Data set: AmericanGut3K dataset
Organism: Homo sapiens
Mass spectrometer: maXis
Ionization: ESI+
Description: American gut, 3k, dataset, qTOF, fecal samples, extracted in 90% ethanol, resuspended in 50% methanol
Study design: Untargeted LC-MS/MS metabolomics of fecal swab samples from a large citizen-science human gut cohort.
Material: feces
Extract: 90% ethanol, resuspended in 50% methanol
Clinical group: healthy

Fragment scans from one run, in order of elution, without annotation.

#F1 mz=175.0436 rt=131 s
82.0134 <2>
89.0509 <3>
102.9471 <2>
104.0288 <3>
107.0160 <4>
120.0263 <4>
124.0273 <3>
126.0415 <7>
128.1071 <2>
132.8861 <2>
132.9804 <2>
133.0030 <1>
133.0293 <2>
142.9991 <2>
145.0102 <2>
146.0399 <13>
155.0471 <15>
158.9953 <3>
162.0341 <2>
163.0274 <2>
170.0489 <3>
175.0433 <100>

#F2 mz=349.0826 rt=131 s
119.0759 <3>
149.0941 <3>
156.0219 <2>
159.0334 <8>
163.0300 <2>
169.0388 <2>
170.0368 <3>
175.0276 <3>
177.0422 <11>
181.1343 <4>
190.0797 <3>
193.0139 <3>
195.0651 <4>
203.0569 <6>
211.1075 <5>
221.0679 <8>
235.0790 <2>
247.0590 <5>
247.0811 <3>
251.0806 <5>
252.0744 <3>
265.0981 <7>
271.0919 <3>
291.0779 <15>
295.1893 <4>
298.9875 <2>
347.1523 <2>
349.0821 <100>

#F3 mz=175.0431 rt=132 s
86.0936 <4>
98.0669 <3>
106.9880 <3>
126.0437 <10>
132.0435 <3>
133.0303 <5>
137.0326 <4>
146.0384 <21>
150.9951 <5>
155.0445 <24>
156.0002 <4>
175.0428 <100>

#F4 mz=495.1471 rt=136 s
113.0573 <6>
139.0830 <5>
155.0705 <5>
156.0824 <6>
197.0502 <4>
220.0249 <5>
225.0439 <5>
228.9038 <4>
240.0904 <7>
243.1334 <5>
257.1749 <7>
269.9649 <6>
281.1037 <6>
287.1491 <8>
315.0241 <6>
322.1301 <4>
331.1883 <6>
332.1423 <7>
338.0458 <6>
356.1119 <5>
375.1996 <9>
376.1907 <5>
381.8937 <6>
385.1729 <4>
401.1277 <7>
462.3759 <5>
492.2221 <4>
495.1488 <100>

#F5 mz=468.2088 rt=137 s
89.0574 <10>
125.0755 <12>
127.0400 <10>
133.0845 <10>
134.0835 <9>
177.1144 <26>
188.1277 <8>
223.0995 <7>
255.0501 <8>
293.0313 <10>
325.1229 <8>
345.0937 <8>
371.2272 <68>
373.2261 <11>
388.2570 <100>
388.4568 <10>
389.1929 <9>
389.2583 <31>
390.2569 <13>
390.4216 <7>
391.6824 <11>
393.1518 <8>
393.2104 <14>
397.9943 <8>
416.2409 <12>
448.1862 <8>
451.1056 <9>
466.1984 <9>

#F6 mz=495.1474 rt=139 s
138.0593 <11>
167.1018 <8>
176.1500 <10>
183.0806 <26>
197.1243 <9>
201.0953 <8>
201.1107 <9>
249.1219 <7>
301.1888 <13>
309.0391 <8>
315.1492 <8>
331.1817 <8>
355.0346 <9>
365.1446 <8>
373.0829 <8>
377.9696 <8>
382.0659 <9>
382.8702 <11>
413.0648 <10>
413.2986 <11>
437.0620 <8>
449.1780 <8>
475.2129 <11>
475.4414 <10>
477.4890 <13>
479.1352 <8>
493.2276 <24>
495.1432 <100>

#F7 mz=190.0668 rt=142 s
95.0147 <5>
103.0345 <4>
117.0383 <10>
126.0406 <3>
139.0511 <17>
141.0489 <7>
144.0432 <27>
145.0357 <6>
148.0572 <17>
150.0549 <8>
150.9882 <5>
159.0343 <4>
161.0650 <57>
167.0323 <6>
168.0530 <17>
173.0703 <5>
175.0633 <4>
177.0433 <4>
190.0678 <100>

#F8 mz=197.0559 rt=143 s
108.9650 <2>
114.9519 <2>
115.0019 <2>
117.0308 <2>
120.0250 <2>
126.0433 <6>
127.0431 <2>
133.0300 <3>
140.0550 <2>
146.0405 <6>
148.0567 <5>
154.9317 <1>
155.0452 <10>
159.0499 <5>
168.0268 <2>
168.0540 <69>
170.1228 <2>
177.0620 <2>
178.0488 <2>
181.0294 <2>
197.0568 <100>

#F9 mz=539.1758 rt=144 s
97.0592 <2>
134.0987 <3>
147.0156 <3>
173.9994 <4>
239.0852 <2>
255.9420 <3>
269.0724 <3>
279.0180 <2>
280.1033 <2>
282.0945 <2>
297.0144 <3>
323.0601 <2>
336.8596 <3>
343.1873 <2>
344.0677 <3>
388.1270 <2>
388.9745 <4>
419.2212 <8>
420.2280 <5>
439.2476 <4>
463.0738 <2>
475.2107 <2>
502.1138 <3>
507.4891 <4>
507.9893 <3>
511.6150 <3>
526.2812 <3>
539.1744 <100>

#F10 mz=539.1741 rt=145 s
113.0788 <3>
184.9454 <2>
187.0426 <2>
195.0263 <2>
229.0752 <3>
283.0977 <2>
299.1001 <2>
304.8452 <2>
333.0622 <2>
354.1813 <2>
355.2019 <2>
368.8722 <2>
419.2230 <13>
420.2361 <9>
421.0974 <2>
435.2161 <2>
437.2378 <6>
439.2374 <6>
439.5306 <3>
441.2502 <3>
443.2679 <2>
465.7321 <4>
496.1192 <3>
510.0565 <2>
519.2005 <2>
533.1934 <3>
537.2605 <2>
539.1736 <100>

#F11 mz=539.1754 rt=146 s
133.0870 <4>
144.0821 <4>
148.0451 <4>
195.0629 <4>
196.0200 <6>
207.0538 <4>
237.0641 <4>
241.0468 <4>
244.1313 <5>
248.0942 <4>
251.0699 <5>
251.1268 <4>
259.1178 <4>
287.1462 <10>
350.8624 <4>
371.0719 <5>
377.2004 <5>
383.0680 <5>
388.0041 <5>
406.2549 <4>
407.9854 <8>
419.2258 <16>
439.2421 <13>
451.9491 <4>
457.2089 <4>
468.0870 <4>
536.1711 <5>
539.1696 <100>

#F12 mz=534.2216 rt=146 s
138.0092 <4>
201.1604 <3>
207.0538 <7>
217.8800 <3>
240.0160 <4>
278.0964 <3>
282.1508 <3>
301.0960 <3>
314.2127 <3>
321.1135 <4>
381.0288 <2>
393.2174 <5>
395.0565 <3>
397.0224 <3>
416.2553 <3>
437.2354 <100>
438.2418 <29>
438.2999 <3>
439.2383 <4>
439.2797 <3>
451.2142 <17>
452.2058 <7>
453.1993 <3>
455.0526 <4>
455.2149 <3>
515.1155 <3>
531.2510 <3>
532.2365 <5>

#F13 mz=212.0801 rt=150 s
104.0286 <3>
126.0413 <3>
131.0864 <2>
132.0416 <2>
135.1133 <2>
139.0511 <6>
140.0475 <2>
145.0186 <3>
148.0544 <5>
149.1009 <2>
152.0625 <4>
156.0992 <2>
161.0651 <23>
162.0764 <2>
163.0275 <5>
167.0247 <2>
168.0567 <4>
174.0719 <2>
181.0377 <2>
182.0594 <2>
183.0781 <32>
184.0812 <2>
189.0428 <2>
190.0669 <3>
193.0768 <2>
201.1803 <2>
207.0502 <2>
212.0797 <100>

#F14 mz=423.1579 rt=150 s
207.0536 <4>
233.0705 <4>
251.0805 <3>
277.0984 <3>
305.1573 <3>
321.1211 <3>
363.1627 <20>
364.1669 <3>
365.1430 <2>
421.1679 <100>
423.1581 <56>

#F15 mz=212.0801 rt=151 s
85.9407 <3>
105.0338 <2>
117.0365 <2>
126.0433 <2>
139.0512 <10>
145.0416 <2>
146.0418 <3>
147.0452 <3>
148.0549 <7>
151.1076 <2>
152.0603 <5>
155.0435 <2>
160.0679 <2>
161.0654 <21>
163.0275 <6>
165.0923 <2>
166.1081 <2>
168.0540 <6>
173.0715 <2>
181.0694 <4>
183.0766 <22>
183.1484 <2>
189.0435 <3>
190.0656 <5>
193.0412 <2>
205.0187 <2>
207.0499 <2>
212.0803 <100>

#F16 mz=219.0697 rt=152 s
91.0537 <1>
117.0370 <1>
120.0232 <1>
122.0397 <1>
126.0430 <9>
132.0397 <1>
133.0296 <1>
139.0515 <7>
145.0229 <1>
146.0413 <8>
148.0539 <3>
149.0848 <1>
155.0450 <6>
159.0329 <1>
160.0420 <1>
161.0635 <12>
168.0544 <11>
181.0596 <4>
184.9450 <1>
184.9633 <1>
190.0668 <20>
191.0614 <1>
192.0556 <1>
195.0314 <1>
195.0637 <1>
196.0687 <2>
207.0428 <1>
219.0700 <100>

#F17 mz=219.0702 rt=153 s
84.9512 <2>
87.0454 <3>
103.0409 <2>
106.0231 <2>
111.0211 <6>
121.1195 <2>
126.0438 <8>
133.0162 <5>
139.0506 <7>
141.0505 <3>
145.0189 <2>
146.0410 <9>
147.0413 <4>
148.0562 <8>
154.0552 <4>
155.0026 <2>
155.0415 <5>
159.0470 <2>
161.0645 <10>
168.0536 <22>
177.0607 <9>
181.0644 <6>
189.8509 <3>
190.0685 <19>
191.0757 <5>
196.0697 <7>
207.0556 <3>
219.0713 <100>

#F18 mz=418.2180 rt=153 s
87.0426 <8>
89.0584 <6>
103.0380 <100>
103.0741 <7>
104.0411 <5>
119.0691 <3>
131.0699 <5>
133.0848 <9>
147.0641 <19>
147.1002 <4>
163.0949 <5>
177.1112 <3>
191.0898 <20>
207.1223 <6>
235.1160 <20>
236.1196 <2>
279.1426 <12>
295.1733 <5>
305.1562 <3>
323.1721 <10>
341.1765 <2>
353.1807 <45>
354.1847 <6>
363.1621 <18>
399.1856 <69>
400.1884 <14>
401.1876 <3>
416.2125 <42>

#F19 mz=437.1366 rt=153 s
126.0909 <2>
159.0312 <2>
177.0461 <5>
181.0359 <2>
203.0574 <4>
207.0546 <3>
247.0853 <2>
247.2453 <2>
265.0975 <2>
267.0987 <2>
271.0097 <2>
277.0992 <4>
291.0763 <2>
297.1951 <2>
299.1615 <2>
305.0911 <2>
323.1559 <2>
337.0885 <2>
349.1723 <2>
363.1616 <2>
370.8471 <2>
379.1284 <11>
393.1371 <2>
395.1312 <2>
395.3269 <3>
435.2198 <5>
435.5163 <2>
437.1363 <100>

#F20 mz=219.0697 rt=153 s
126.0444 <16>
133.0140 <6>
137.0111 <8>
139.0517 <23>
150.1313 <6>
155.0447 <13>
161.0660 <8>
163.0299 <9>
165.0889 <5>
168.0583 <21>
169.0560 <10>
172.9477 <5>
175.0376 <8>
177.0063 <8>
177.0459 <12>
177.0719 <7>
181.0695 <8>
187.0239 <7>
190.0680 <40>
200.1011 <7>
219.0680 <100>

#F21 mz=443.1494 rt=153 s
103.0344 <5>
115.0764 <4>
133.0869 <4>
136.0752 <3>
201.1242 <3>
221.0798 <3>
239.0654 <4>
243.1517 <5>
255.0506 <3>
255.1130 <3>
283.1755 <3>
291.0724 <3>
291.1006 <5>
293.0717 <4>
305.9224 <4>
315.1482 <3>
317.1490 <3>
331.1093 <3>
343.2496 <5>
345.1476 <3>
365.1042 <3>
382.1662 <4>
385.1469 <47>
413.2379 <3>
423.1481 <5>
428.2482 <8>
441.1907 <5>
443.1476 <100>

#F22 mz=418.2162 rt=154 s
87.0429 <4>
89.0571 <5>
103.0378 <100>
103.0740 <5>
104.0411 <5>
131.0690 <6>
133.0842 <8>
147.0641 <23>
147.1010 <6>
163.0940 <5>
177.1123 <4>
191.0909 <30>
207.1198 <8>
235.1167 <24>
236.1198 <3>
279.1400 <12>
295.1746 <6>
297.1526 <7>
305.1598 <3>
323.1701 <10>
353.1788 <54>
354.1859 <10>
363.1593 <17>
399.1857 <83>
400.1916 <17>
401.1953 <4>
416.2108 <53>
418.2152 <4>

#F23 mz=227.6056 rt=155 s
112.8712 <10>
119.0013 <11>
139.0525 <5>
145.0180 <12>
148.0581 <9>
155.0397 <8>
161.0649 <47>
163.0251 <19>
163.9370 <6>
164.0259 <7>
169.1211 <6>
174.0666 <12>
175.0210 <5>
180.1042 <16>
181.0393 <5>
183.0783 <23>
187.0196 <8>
189.0398 <25>
196.0851 <6>
205.0549 <8>
205.0897 <100>
206.0425 <5>
207.0510 <62>
208.0565 <10>
211.1372 <5>
214.7747 <5>
223.0362 <5>
225.0400 <5>

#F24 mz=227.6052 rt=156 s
107.0853 <5>
114.9738 <5>
118.9903 <6>
126.0439 <5>
133.0153 <4>
138.0414 <9>
139.0513 <19>
145.0175 <21>
148.0540 <8>
150.9702 <7>
154.0168 <6>
161.0652 <44>
162.1017 <4>
162.9746 <7>
163.0279 <27>
163.0593 <8>
174.0744 <8>
181.0357 <18>
183.0785 <54>
184.0784 <6>
189.0418 <26>
190.9664 <6>
196.0936 <8>
205.0893 <100>
207.0536 <40>
208.0963 <4>
217.0887 <6>
225.0604 <11>

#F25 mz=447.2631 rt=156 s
87.0428 <6>
89.0585 <23>
103.0377 <38>
104.0401 <2>
131.0692 <7>
133.0848 <29>
147.0642 <6>
163.0949 <3>
175.0955 <5>
177.1119 <11>
191.0908 <6>
207.1193 <3>
221.1381 <5>
235.1167 <8>
265.1632 <2>
279.1419 <2>
383.2243 <4>
393.2100 <5>
411.2192 <4>
429.2321 <100>
430.2354 <21>
431.2367 <3>
447.2633 <9>

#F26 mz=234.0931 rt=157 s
87.9930 <3>
115.0536 <2>
117.0370 <2>
124.9756 <3>
126.0452 <7>
139.0510 <8>
146.0505 <4>
147.0362 <2>
152.0626 <7>
155.0453 <6>
155.0988 <2>
159.0535 <4>
161.0656 <18>
163.0254 <3>
168.0558 <5>
174.0730 <8>
177.0255 <3>
177.0417 <3>
181.0401 <4>
181.0617 <6>
183.0778 <19>
203.0440 <3>
205.0916 <25>
206.1257 <3>
207.0513 <5>
212.0778 <3>
221.0715 <6>
234.0923 <100>

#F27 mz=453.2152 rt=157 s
393.2090 <14>
394.2124 <2>
451.2149 <100>
453.2178 <5>

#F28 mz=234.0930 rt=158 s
89.0614 <2>
124.9936 <2>
126.0443 <7>
139.0480 <6>
146.0406 <3>
148.0558 <4>
152.0576 <4>
153.0363 <3>
153.0520 <2>
155.0481 <2>
161.0650 <22>
163.0271 <5>
174.0729 <2>
177.0621 <4>
181.0328 <2>
181.0625 <2>
183.0778 <8>
184.0798 <4>
189.0422 <6>
190.0732 <2>
195.0540 <3>
196.0805 <3>
203.0770 <8>
205.0890 <12>
207.0560 <4>
221.0672 <3>
226.0888 <2>
234.0932 <100>

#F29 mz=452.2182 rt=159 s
393.2081 <62>
394.2145 <7>
452.2179 <100>

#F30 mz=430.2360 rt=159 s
87.0425 <18>
89.0582 <76>
90.0636 <4>
103.0375 <95>
104.0415 <8>
107.0661 <4>
121.0833 <4>
131.0690 <12>
133.0847 <100>
134.0846 <4>
147.0643 <15>
163.0961 <8>
175.0954 <10>
177.1116 <42>
191.0892 <17>
207.1221 <9>
219.1259 <3>
221.1385 <14>
235.1172 <18>
279.1431 <7>
295.1751 <3>
309.1907 <6>
327.1990 <8>
371.2251 <5>
383.2303 <6>
415.2541 <68>
416.2584 <9>
430.2352 <16>

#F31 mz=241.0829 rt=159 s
117.0404 <4>
126.0419 <5>
132.0444 <3>
133.0269 <4>
135.0426 <3>
139.0290 <3>
139.0505 <18>
146.0394 <18>
148.0548 <4>
155.0468 <8>
159.0336 <5>
160.0638 <3>
161.0524 <3>
161.0679 <6>
168.0538 <16>
177.0539 <7>
181.0639 <20>
183.0732 <7>
189.0434 <5>
190.0663 <35>
191.0819 <3>
197.0553 <5>
203.0762 <12>
207.0578 <4>
211.9877 <3>
212.0798 <24>
218.0744 <5>
241.0838 <100>

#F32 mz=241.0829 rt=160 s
109.0985 <5>
116.9158 <9>
119.0001 <4>
123.0782 <5>
135.0443 <6>
136.8950 <4>
137.0955 <4>
139.0498 <18>
140.0434 <5>
141.0453 <7>
146.0406 <4>
155.0484 <20>
156.0496 <5>
159.0522 <5>
160.0518 <5>
161.0621 <13>
168.0535 <43>
177.0583 <7>
181.0578 <12>
183.0794 <22>
195.0174 <4>
197.0533 <5>
203.0712 <20>
209.0520 <7>
212.0794 <19>
218.0643 <8>
239.1496 <4>
241.0836 <100>

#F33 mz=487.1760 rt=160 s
131.1212 <3>
151.0999 <3>
180.1013 <3>
181.1136 <4>
195.0551 <3>
207.0407 <4>
211.0679 <3>
225.0459 <3>
244.1250 <3>
255.1555 <3>
327.0351 <3>
350.1945 <4>
361.1822 <3>
423.2274 <27>
424.2308 <5>
424.2629 <3>
424.3861 <3>
425.2247 <3>
429.1668 <30>
430.1843 <4>
443.1822 <3>
464.5180 <3>
467.1725 <9>
467.2144 <6>
472.2595 <4>
484.2684 <15>
485.2509 <3>
487.1771 <100>

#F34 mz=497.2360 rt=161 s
143.0824 <1>
178.9978 <3>
192.1904 <3>
207.1412 <1>
232.1147 <2>
256.1271 <1>
260.1463 <2>
275.1575 <2>
278.0357 <2>
282.7563 <2>
306.8238 <2>
312.1208 <2>
324.1024 <1>
327.9318 <3>
390.1080 <2>
402.0840 <2>
417.0666 <1>
429.0958 <2>
435.1894 <1>
449.2828 <2>
453.2103 <1>
459.2409 <1>
464.2584 <1>
474.9447 <2>
493.7023 <1>
495.2413 <3>
495.2879 <4>
497.2368 <100>

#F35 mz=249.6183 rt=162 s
89.0573 <14>
110.1177 <5>
120.0455 <5>
126.0429 <4>
129.9511 <7>
145.0163 <18>
147.0604 <6>
148.0579 <6>
161.0020 <4>
161.0650 <33>
163.0257 <13>
171.0221 <5>
181.0410 <11>
183.0777 <41>
183.8832 <4>
189.0447 <22>
191.1158 <6>
196.0825 <8>
205.0902 <33>
207.0544 <44>
215.0229 <4>
218.1007 <10>
220.1031 <6>
225.0643 <10>
226.9244 <6>
227.1045 <100>
233.0411 <6>
233.0678 <28>

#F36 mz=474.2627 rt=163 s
87.0428 <6>
89.0586 <53>
103.0375 <21>
131.0689 <3>
133.0851 <49>
134.0885 <3>
147.0640 <4>
175.0955 <2>
177.1112 <24>
178.1146 <2>
191.0903 <4>
221.1382 <8>
235.1163 <4>
265.1646 <4>
283.1752 <2>
309.1910 <3>
371.2269 <2>
415.2512 <3>
459.2796 <100>
460.2846 <14>
474.2649 <5>

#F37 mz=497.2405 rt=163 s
437.2359 <14>
438.2383 <3>
495.2410 <100>
497.2446 <5>

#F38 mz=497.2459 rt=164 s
437.2355 <13>
438.2366 <2>
495.2405 <100>
497.2448 <5>

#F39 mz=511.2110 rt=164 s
393.2093 <5>
451.2144 <16>
452.2209 <4>
509.2197 <100>
511.2146 <10>

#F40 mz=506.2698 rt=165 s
87.0425 <6>
89.0583 <9>
103.0378 <95>
103.0739 <4>
104.0409 <4>
121.0847 <3>
131.0694 <6>
133.0849 <12>
147.0638 <19>
147.1005 <3>
163.0956 <5>
175.0951 <3>
177.1105 <4>
191.0910 <19>
207.1217 <6>
235.1169 <21>
279.1429 <10>
323.1689 <6>
367.1957 <4>
385.2058 <3>
393.2086 <7>
441.2330 <20>
442.2372 <3>
451.2147 <23>
487.2376 <64>
488.2426 <13>
504.2645 <100>
506.2690 <6>

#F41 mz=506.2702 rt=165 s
87.0425 <7>
89.0583 <10>
103.0378 <92>
103.0737 <4>
104.0414 <5>
131.0695 <6>
133.0845 <13>
147.0645 <18>
147.1008 <4>
163.0947 <5>
175.0953 <3>
177.1117 <4>
191.0911 <19>
207.1216 <5>
235.1163 <21>
279.1430 <10>
323.1703 <5>
367.1963 <4>
385.2055 <3>
393.2094 <8>
441.2321 <22>
442.2345 <4>
451.2148 <23>
487.2379 <65>
488.2427 <14>
489.2442 <3>
504.2648 <100>
506.2693 <6>

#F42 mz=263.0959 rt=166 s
103.0370 <3>
133.0190 <8>
139.0541 <10>
145.0168 <3>
146.0394 <10>
146.1319 <3>
148.0533 <5>
155.0470 <9>
159.0485 <4>
161.0636 <13>
168.0538 <22>
174.0689 <3>
177.0553 <3>
181.0377 <4>
181.0627 <13>
183.0761 <16>
190.0660 <4>
203.0741 <16>
205.0893 <11>
207.0520 <4>
212.0787 <19>
221.0681 <5>
225.0895 <17>
234.0923 <19>
235.0968 <3>
240.0977 <10>
251.0788 <6>
263.0954 <100>

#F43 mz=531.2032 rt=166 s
89.0577 <1>
103.0395 <1>
133.0929 <1>
156.0819 <1>
165.0529 <1>
195.0583 <1>
239.0876 <1>
301.0670 <1>
307.0096 <1>
345.1874 <1>
371.1679 <1>
404.9041 <1>
405.2085 <1>
422.1536 <1>
429.1702 <1>
455.1987 <1>
463.7535 <1>
465.1328 <1>
473.1185 <1>
473.1972 <27>
474.2029 <6>
474.9904 <1>
484.1214 <1>
511.2015 <3>
528.2860 <2>
529.1929 <1>
529.2358 <1>
531.2020 <100>

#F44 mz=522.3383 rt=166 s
87.0433 <3>
89.0586 <48>
90.0620 <2>
133.0850 <52>
134.0889 <3>
175.0952 <2>
177.1113 <20>
221.1370 <7>
265.1635 <3>
309.1909 <3>
415.2526 <2>
459.2793 <3>
503.3061 <100>
504.3091 <22>
505.3123 <4>
520.3325 <97>
522.3373 <5>

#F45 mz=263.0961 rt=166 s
99.0112 <4>
110.0290 <3>
115.0072 <3>
126.0416 <3>
137.0381 <3>
146.0399 <10>
155.0501 <11>
160.0484 <4>
161.0665 <7>
163.0290 <4>
163.0634 <3>
168.0539 <12>
170.0465 <3>
181.0629 <10>
183.0740 <9>
190.0673 <7>
203.0774 <14>
205.0896 <3>
207.0513 <7>
212.0793 <25>
221.0686 <5>
225.0916 <17>
234.0985 <9>
240.0866 <4>
251.0713 <5>
251.1110 <3>
261.1188 <3>
263.0972 <100>

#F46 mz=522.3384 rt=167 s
87.0430 <3>
89.0587 <47>
131.0689 <2>
133.0850 <48>
134.0888 <3>
177.1114 <20>
221.1378 <7>
265.1635 <3>
309.1897 <2>
415.2540 <2>
459.2805 <2>
503.3065 <100>
504.3098 <21>
505.3127 <5>
520.3331 <91>
522.3369 <5>

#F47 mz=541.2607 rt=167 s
181.0411 <2>
214.0941 <1>
233.0847 <1>
257.0674 <2>
277.1841 <2>
294.0691 <1>
299.1184 <2>
311.9970 <1>
330.1202 <1>
336.0308 <2>
347.4191 <2>
376.9883 <3>
449.9105 <2>
460.3161 <1>
468.1833 <2>
472.1623 <2>
481.2623 <7>
482.2383 <3>
483.1993 <1>
497.2222 <2>
498.9817 <1>
504.1013 <2>
507.5312 <2>
526.1794 <1>
537.2231 <1>
539.2011 <3>
539.2664 <60>
541.2616 <100>

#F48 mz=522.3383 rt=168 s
87.0425 <4>
89.0584 <44>
90.0625 <2>
131.0695 <2>
133.0847 <47>
134.0882 <4>
175.0959 <2>
177.1107 <21>
221.1370 <5>
265.1627 <3>
309.1899 <3>
459.2805 <3>
503.3057 <100>
504.3093 <21>
505.3111 <4>
520.3324 <94>
522.3376 <6>

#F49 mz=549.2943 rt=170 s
87.0427 <8>
89.0585 <11>
103.0377 <100>
103.0733 <5>
104.0416 <4>
121.0843 <3>
131.0692 <7>
133.0845 <12>
147.0642 <19>
147.1004 <4>
163.0953 <6>
175.0953 <3>
177.1106 <4>
191.0905 <16>
207.1224 <7>
235.1167 <17>
279.1432 <7>
323.1695 <6>
367.1928 <2>
429.2357 <3>
437.2356 <6>
485.2596 <15>
486.2615 <3>
495.2417 <18>
531.2643 <57>
532.2667 <14>
533.2684 <3>
549.2928 <43>

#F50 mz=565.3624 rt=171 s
87.0428 <4>
89.0585 <38>
131.0697 <3>
133.0848 <45>
134.0879 <3>
177.1118 <19>
178.1145 <2>
221.1376 <6>
265.1635 <4>
309.1904 <3>
353.2166 <2>
503.3059 <2>
547.3322 <100>
548.3349 <26>
549.3386 <5>
565.3622 <42>

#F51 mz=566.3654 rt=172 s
87.0431 <3>
89.0585 <35>
133.0850 <38>
134.0882 <2>
177.1113 <15>
221.1376 <4>
265.1641 <2>
547.3322 <66>
548.3353 <15>
549.3382 <3>
564.3591 <100>
566.3656 <6>
